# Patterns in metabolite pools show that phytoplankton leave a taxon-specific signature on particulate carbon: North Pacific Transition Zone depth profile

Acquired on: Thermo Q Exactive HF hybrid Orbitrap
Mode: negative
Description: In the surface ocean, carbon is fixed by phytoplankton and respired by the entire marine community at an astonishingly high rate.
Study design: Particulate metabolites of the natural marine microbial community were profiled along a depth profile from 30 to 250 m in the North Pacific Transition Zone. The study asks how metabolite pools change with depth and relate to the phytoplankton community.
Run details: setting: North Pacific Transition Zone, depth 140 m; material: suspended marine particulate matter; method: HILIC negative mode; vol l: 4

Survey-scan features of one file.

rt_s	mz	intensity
632	110.925	6.5e6
632	133.886	7.9e5
633	114.919	1.3e6
636	92.927	5.7e5
638	114.935	5.2e5
639	133.886	9.0e5
640	111.926	8.1e5
642	123.901	7.7e5
650	106.040	5.5e5
650	464.987	4.5e5
653	301.983	8.2e5
653	303.980	6.9e5
654	462.990	6.9e5
654	356.984	6.6e5
654	354.987	6.0e5
655	130.888	5.0e7
655	128.891	4.5e7
655	140.975	4.0e6
655	142.972	3.8e6
655	134.883	3.7e6
655	87.972	3.4e6
655	74.939	2.7e6
655	144.869	9.3e5
655	146.866	9.3e5
655	125.945	8.5e5
655	123.948	8.3e5
655	106.922	5.3e5
656	70.945	1.7e7
656	72.942	1.4e7
656	89.969	2.3e6
656	144.969	1.2e6
656	329.483	8.5e5
656	328.485	7.0e5
656	355.985	5.5e5
660	330.482	6.6e5
660	108.919	5.5e5
663	195.976	3.2e6
663	193.979	2.5e6
663	197.973	1.6e6
663	248.980	6.4e5
663	250.977	5.2e5
663	246.983	5.2e5
666	110.925	8.3e6
666	61.987	1.8e6
666	114.919	1.6e6
666	188.879	6.1e5
666	186.882	5.4e5
666	206.846	5.4e5
667	168.916	8.4e5
667	170.913	7.7e5
668	132.867	2.3e6
668	134.864	1.7e6
668	80.916	1.5e6
668	136.862	7.5e5
668	120.954	5.2e5
668	96.969	5.9e7
670	94.956	1.8e6
670	114.935	4.8e5
671	92.959	4.3e6
671	60.983	5.7e5
673	78.918	1.2e6
674	106.040	1.6e6
675	152.947	8.3e5
677	150.950	1.4e6
678	60.967	5.4e5
678	107.035	6.3e5
678	93.960	6.0e5
678	124.006	5.8e5
681	60.983	6.6e5
682	61.017	7.2e5
684	248.974	1.1e7
688	61.987	1.7e6
689	106.040	2.0e6
689	107.035	6.7e5
689	83.024	4.8e5
690	166.054	1.2e6
693	114.935	7.6e5
696	61.987	1.6e6
697	60.967	9.4e5
697	94.980	1.0e6
697	107.035	6.2e5
699	353.150	1.8e6
699	389.127	1.1e6
700	60.983	7.6e5
701	61.001	4.6e5
711	106.040	2.6e6
711	107.035	7.6e5
711	132.056	6.0e5
712	60.870	4.7e5
715	60.967	8.3e5
715	60.983	7.7e5
715	61.017	5.0e5
720	60.967	6.1e5
724	60.967	8.1e5
733	106.040	1.3e6
734	60.983	8.0e5
735	165.019	8.1e5
738	351.042	1.1e6
743	134.981	1.1e6
745	60.967	6.1e5
745	61.017	5.0e5
747	106.040	1.5e6
747	115.003	7.4e5
750	353.150	1.8e6
750	146.045	8.2e5
751	389.127	5.7e5
756	107.035	5.0e5
757	106.040	1.7e6
757	83.024	7.1e5
757	109.040	5.7e5
760	60.983	8.6e5
765	61.017	4.5e5
766	60.967	7.1e5
768	134.981	1.3e6
769	60.870	5.5e5
771	76.990	1.5e6
774	134.981	1.3e6
776	60.983	7.5e5
782	125.899	7.0e5
785	123.901	1.7e6
785	60.983	9.1e5
785	61.002	4.9e5
787	106.040	1.6e6
787	107.035	7.0e5
788	61.017	7.1e5
792	80.964	1.0e6
793	134.981	1.3e6
793	61.002	6.0e5
795	121.043	6.2e6
796	80.916	9.4e5
796	117.018	8.0e5
797	133.984	1.1e6
797	60.983	7.8e5
799	76.990	1.5e6
800	107.035	6.8e5
805	114.935	8.1e5
806	61.001	7.4e5
808	110.925	8.3e5
810	60.983	8.6e5
812	106.040	2.7e6
812	107.035	7.5e5
812	83.024	6.0e5
813	60.870	6.2e5
814	123.901	1.9e6
814	348.870	5.5e5
821	106.040	2.4e6
821	134.981	1.2e6
821	125.899	7.3e5
821	107.035	6.9e5
821	109.040	6.0e5
821	83.024	5.8e5
821	132.056	5.0e5
823	60.983	8.5e5
823	62.996	5.9e6
826	60.967	7.0e5
827	114.935	9.6e5
827	60.983	6.3e5
828	61.001	7.6e5
829	132.983	4.1e6
829	60.870	4.7e5
831	60.983	1.0e6
832	106.040	3.3e6
832	107.035	1.1e6
832	80.964	9.6e5
832	132.056	6.0e5
832	91.029	4.9e5
833	165.019	7.2e5
841	114.935	8.2e5
848	106.040	3.1e6
848	107.035	1.1e6
848	83.024	9.5e5
848	109.040	7.6e5
848	60.870	6.8e5
848	132.056	5.0e5
850	61.017	7.4e5
850	190.975	9.6e5
853	102.988	9.0e5
858	74.993	1.0e7
858	75.993	1.4e6
860	346.872	7.1e5
864	134.981	1.2e6
866	106.040	2.1e6
866	76.990	1.6e6
866	90.970	1.3e6
866	107.035	7.9e5
866	132.056	4.9e5
870	92.959	1.6e6
873	171.991	1.1e6
875	315.865	6.8e6
875	84.008	7.9e5
875	198.919	7.8e5
875	116.934	5.0e5
876	140.976	1.1e6
876	100.959	9.3e5
876	407.890	8.1e5
876	627.791	6.5e5
877	96.959	1.7e9
877	194.927	2.6e8
877	98.955	8.1e7
877	98.963	1.5e7
